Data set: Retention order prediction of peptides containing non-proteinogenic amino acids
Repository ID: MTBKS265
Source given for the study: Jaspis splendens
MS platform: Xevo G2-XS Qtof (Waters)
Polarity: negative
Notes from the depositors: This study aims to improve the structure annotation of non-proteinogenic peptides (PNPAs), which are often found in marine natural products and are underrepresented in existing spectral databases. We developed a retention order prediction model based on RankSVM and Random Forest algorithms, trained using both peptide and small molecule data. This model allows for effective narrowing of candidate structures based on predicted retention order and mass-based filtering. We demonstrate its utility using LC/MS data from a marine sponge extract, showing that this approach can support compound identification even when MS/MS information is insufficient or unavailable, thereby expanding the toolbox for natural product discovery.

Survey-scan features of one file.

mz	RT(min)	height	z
1303.272	0.78	4.9e2	-
1371.245	0.78	3.0e2	-
1149.785	0.78	2.9e2	-
1224.276	0.78	2.9e2	-
1096.806	0.78	2.6e2	-
986.837	0.78	2.4e2	-
1284.765	0.78	5.5e2	1
1189.785	0.78	5.3e2	-
742.851	0.78	4.5e2	-
917.834	0.78	3.0e2	-
959.807	0.78	3.0e2	-
1291.780	0.79	5.9e2	-
1514.724	0.79	5.5e2	-
1469.730	0.79	3.0e2	-
895.851	0.79	2.9e2	-
1616.709	0.79	2.8e2	-
1251.779	0.79	2.4e2	-
454.926	0.79	5.3e2	-
1141.287	0.79	4.7e2	-
1386.743	0.79	4.2e2	-
1650.683	0.79	3.0e2	-
1360.262	0.79	3.0e2	-
1073.813	0.79	2.8e2	-
1421.743	0.79	2.8e2	-
1182.795	0.79	2.7e2	-
1107.284	0.79	5.6e2	-
1367.754	0.79	4.3e2	-
1642.715	0.79	3.5e2	-
1277.267	0.79	3.3e2	2
1432.740	0.79	2.9e2	-
1326.760	0.79	2.6e2	-
944.843	0.79	6.3e2	-
1488.692	0.79	5.5e2	-
1005.317	0.79	5.2e2	-
1506.719	0.79	5.0e2	-
1405.756	0.79	5.0e2	-
1020.816	0.79	4.9e2	-
1676.706	0.79	4.4e2	-
1209.277	0.79	3.8e2	2
1318.744	0.79	3.7e2	-
